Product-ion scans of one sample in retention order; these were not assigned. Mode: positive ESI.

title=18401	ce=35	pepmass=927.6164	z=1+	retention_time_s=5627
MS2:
311.0034 [0.08]
391.4402 [0.09]
421.3470 [0.26]
446.4390 [0.91]
448.5040 [0.15]
464.2888 [1.00]
465.1767 [0.60]
466.1987 [0.71]
557.5829 [0.43]
608.4914 [0.23]
868.3566 [0.24]

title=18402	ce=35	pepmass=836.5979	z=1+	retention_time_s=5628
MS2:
225.2434 [0.12]
269.2591 [0.09]
337.2523 [0.19]
515.6039 [0.15]
541.4522 [0.16]
659.5800 [0.82]
749.6613 [1.00]
763.8217 [0.32]
790.5250 [0.11]
819.6425 [0.51]
827.7459 [0.60]

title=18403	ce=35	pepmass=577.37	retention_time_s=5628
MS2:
279.2033 [0.12]
280.3085 [0.10]
298.2486 [0.04]
464.4375 [1.00]
558.5043 [0.09]
559.5727 [0.07]

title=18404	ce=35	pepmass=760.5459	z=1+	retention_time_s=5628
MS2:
375.4076 [0.33]
464.5002 [0.85]
523.4144 [0.53]
525.3473 [0.32]
531.0385 [0.11]
566.0811 [0.14]
594.1474 [0.08]
623.6124 [0.29]
629.6673 [0.19]
639.1697 [0.19]
687.6568 [0.30]
702.0554 [0.30]
703.7993 [0.13]
717.3194 [0.46]
724.3073 [1.00]
742.5394 [0.86]
743.2932 [0.08]

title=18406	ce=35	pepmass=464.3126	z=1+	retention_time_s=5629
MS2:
292.3514 [0.03]
310.3380 [0.30]
446.3073 [1.00]

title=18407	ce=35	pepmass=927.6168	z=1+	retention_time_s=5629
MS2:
420.4755 [0.04]
446.3286 [0.03]
447.3321 [0.05]
448.2398 [0.23]
464.5039 [0.81]
466.5061 [1.00]
534.3914 [0.04]
571.5275 [0.06]
574.8766 [0.18]
685.2754 [0.32]
712.9798 [0.17]
713.7947 [0.04]
815.8998 [0.04]
860.7996 [0.24]
911.5038 [0.06]

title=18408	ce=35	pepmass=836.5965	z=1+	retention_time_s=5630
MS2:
298.8933 [0.07]
704.4924 [1.00]
818.5978 [0.31]

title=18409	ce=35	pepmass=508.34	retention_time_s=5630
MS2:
184.0723 [0.09]
489.2641 [0.03]
490.4467 [1.00]

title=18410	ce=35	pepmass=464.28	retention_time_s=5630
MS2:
310.3688 [0.29]
446.3810 [1.00]

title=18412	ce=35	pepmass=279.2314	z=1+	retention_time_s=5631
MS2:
94.8655 [0.05]
109.0515 [0.04]
123.0036 [0.04]
135.1049 [0.05]
136.9750 [0.06]
141.0503 [0.03]
145.0815 [0.03]
146.9998 [0.06]
149.0617 [0.03]
151.0195 [0.06]
161.1669 [0.03]
163.0556 [0.10]
164.9927 [0.19]
166.9614 [0.03]
173.1551 [0.08]
177.0246 [0.04]
179.0973 [0.04]
181.1081 [0.04]
191.1013 [0.03]
195.0526 [0.05]
204.8635 [0.12]
209.1443 [0.12]
223.1963 [0.05]
233.1974 [0.09]
237.2156 [0.04]
243.2988 [0.32]
251.2503 [0.05]
261.2246 [1.00]

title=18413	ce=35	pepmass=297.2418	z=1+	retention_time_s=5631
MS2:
262.3277 [0.07]
279.2390 [0.22]
280.2301 [1.00]

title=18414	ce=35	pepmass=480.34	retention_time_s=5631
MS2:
249.1877 [0.25]
297.2560 [0.12]
339.2104 [0.59]
403.4927 [0.23]
419.2842 [0.44]
421.2126 [0.21]
436.4473 [0.18]
437.1033 [0.19]
449.1109 [0.32]
462.2830 [1.00]

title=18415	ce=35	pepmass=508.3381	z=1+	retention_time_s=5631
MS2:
184.0087 [0.18]
490.3908 [1.00]

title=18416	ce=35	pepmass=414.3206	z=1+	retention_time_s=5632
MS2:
121.1330 [0.04]
147.1623 [0.06]
151.1069 [0.04]
154.0969 [0.04]
161.1098 [0.08]
177.1194 [0.05]
189.2143 [0.05]
263.1407 [1.00]
270.2367 [0.03]
280.2508 [0.34]
298.2504 [0.08]
322.2640 [0.90]
337.3935 [0.45]
338.1282 [0.02]
339.7805 [0.02]
354.4351 [0.14]
396.3225 [0.60]
397.1631 [0.05]

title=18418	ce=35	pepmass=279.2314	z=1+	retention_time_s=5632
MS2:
94.9153 [0.06]
123.0134 [0.03]
135.0424 [0.04]
137.0261 [0.10]
145.0191 [0.04]
147.0481 [0.11]
149.0901 [0.06]
151.1969 [0.05]
153.0357 [0.03]
161.0536 [0.06]
163.0723 [0.11]
165.0301 [0.18]
167.0515 [0.04]
169.0493 [0.03]
173.1662 [0.06]
177.0070 [0.07]
179.1102 [0.05]
181.1761 [0.06]
191.1873 [0.03]
195.1506 [0.05]
204.8023 [0.11]
209.1130 [0.11]
219.1703 [0.04]
221.2235 [0.04]
223.1414 [0.10]
233.2745 [0.12]
243.2579 [0.36]
261.2181 [1.00]

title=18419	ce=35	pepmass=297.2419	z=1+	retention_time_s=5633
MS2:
262.2642 [0.05]
279.3162 [0.25]
280.3161 [1.00]

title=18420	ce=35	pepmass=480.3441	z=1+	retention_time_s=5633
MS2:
172.9599 [0.03]
184.0413 [0.21]
239.2945 [0.08]
247.2361 [0.14]
298.1999 [0.05]
298.9597 [0.10]
320.3332 [0.10]
322.9327 [0.03]
336.3029 [0.11]
398.4283 [0.03]
406.3038 [0.08]
419.4229 [0.08]
421.2761 [0.10]
437.1034 [0.55]
462.4428 [1.00]
463.4932 [0.09]

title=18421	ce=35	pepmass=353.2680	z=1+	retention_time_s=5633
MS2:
116.9799 [0.05]
163.1993 [0.08]
169.2035 [0.02]
170.8112 [0.02]
185.0669 [0.04]
197.2085 [0.03]
239.0431 [0.02]
250.2867 [0.02]
265.1614 [0.02]
294.3022 [0.02]
308.2662 [0.02]
309.3124 [0.03]
311.7338 [0.10]
319.9865 [0.04]
335.3041 [1.00]
336.3040 [0.03]

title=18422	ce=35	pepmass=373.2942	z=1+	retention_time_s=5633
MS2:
281.3370 [0.06]
337.2793 [0.06]
338.3509 [0.02]
354.7308 [0.07]
355.4402 [1.00]

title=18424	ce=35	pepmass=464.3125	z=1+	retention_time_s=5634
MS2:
310.3800 [0.22]
311.3760 [0.29]
446.4082 [0.53]
447.3291 [1.00]

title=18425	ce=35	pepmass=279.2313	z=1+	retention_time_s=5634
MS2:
94.9205 [0.05]
108.9188 [0.04]
135.0024 [0.02]
137.0671 [0.11]
147.0653 [0.08]
149.1271 [0.04]
151.1319 [0.02]
158.8961 [0.03]
161.1906 [0.04]
163.0756 [0.09]
165.0159 [0.16]
167.1227 [0.03]
173.0210 [0.05]
177.0858 [0.05]
181.1551 [0.06]
187.2209 [0.04]
195.1003 [0.05]
196.8135 [0.02]
201.0617 [0.02]
203.0320 [0.03]
204.7784 [0.07]
209.1725 [0.10]
219.1512 [0.04]
223.1508 [0.04]
233.2550 [0.09]
243.2560 [0.40]
251.1824 [0.05]
261.2149 [1.00]

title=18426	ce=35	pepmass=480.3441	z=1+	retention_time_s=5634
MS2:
277.2910 [0.16]
291.9901 [0.10]
299.0748 [0.28]
308.6968 [0.46]
339.0701 [0.12]
355.2893 [0.31]
376.0083 [0.03]
389.0058 [0.07]
403.3904 [0.19]
405.8604 [0.10]
419.3171 [0.60]
427.7256 [0.08]
431.0702 [0.24]
437.2467 [0.58]
444.7635 [0.13]
452.9258 [0.03]
462.3201 [1.00]

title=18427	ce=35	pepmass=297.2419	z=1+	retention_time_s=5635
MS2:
262.2660 [0.08]
280.1957 [1.00]

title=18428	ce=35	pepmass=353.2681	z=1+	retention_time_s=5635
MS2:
108.9901 [0.05]
147.0148 [0.03]
151.0313 [0.03]
156.9881 [0.03]
161.8306 [0.04]
164.8785 [0.05]
183.1904 [0.07]
195.0467 [0.05]
197.1904 [0.03]
226.7727 [0.03]
236.0594 [0.03]
241.0972 [0.05]
249.3112 [0.04]
249.9560 [0.02]
251.1104 [0.07]
259.2476 [0.02]
260.0575 [0.03]
269.1548 [0.10]
279.2680 [0.06]
295.3365 [0.05]
299.1335 [0.04]
305.1188 [0.04]
308.9932 [0.04]
311.7360 [0.06]
330.0500 [0.10]
333.4058 [0.10]
335.3887 [1.00]

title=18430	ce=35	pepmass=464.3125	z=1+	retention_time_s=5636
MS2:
446.3971 [0.48]
447.3269 [1.00]

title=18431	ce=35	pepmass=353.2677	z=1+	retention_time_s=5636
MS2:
293.2776 [0.04]
307.0664 [0.03]
311.6718 [0.02]
335.3369 [1.00]
336.8192 [0.02]

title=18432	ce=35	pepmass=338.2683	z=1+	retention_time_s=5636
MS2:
123.0233 [0.09]
135.1591 [0.05]
136.8806 [0.05]
142.0570 [0.11]
148.9437 [0.09]
154.1815 [0.08]
159.0342 [0.08]
161.1183 [0.05]
165.9849 [0.11]
173.0585 [0.05]
177.0662 [0.11]
181.0296 [0.09]
187.1038 [0.11]
191.1251 [0.06]
196.1054 [0.05]
204.8141 [0.04]
209.2166 [0.05]
214.0719 [0.05]
219.2061 [0.04]
236.0911 [0.04]
238.2450 [0.32]
240.2972 [0.05]
254.2469 [0.06]
261.1879 [0.92]
279.2331 [0.79]
296.2999 [0.80]
302.3776 [0.16]
320.3274 [1.00]

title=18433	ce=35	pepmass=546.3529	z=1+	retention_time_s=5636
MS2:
163.8959 [0.02]
184.1072 [0.62]
305.2747 [0.04]
453.5214 [0.02]
487.0938 [0.02]
501.4699 [0.02]
519.5455 [0.06]
527.8898 [0.17]
528.5892 [1.00]
529.5695 [0.04]

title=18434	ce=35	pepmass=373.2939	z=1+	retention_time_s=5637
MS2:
263.3301 [0.07]
273.0850 [0.02]
281.1413 [0.05]
288.2084 [0.03]
327.8961 [0.04]
337.3087 [0.10]
355.3065 [1.00]

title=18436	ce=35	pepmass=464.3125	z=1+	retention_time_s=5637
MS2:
293.3419 [0.02]
311.3474 [0.22]
446.2549 [0.12]
447.3837 [1.00]

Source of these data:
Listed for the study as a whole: food metagenome, blank sample
Mass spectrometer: LTQ-FT (Thermo Fisher Scientific)
This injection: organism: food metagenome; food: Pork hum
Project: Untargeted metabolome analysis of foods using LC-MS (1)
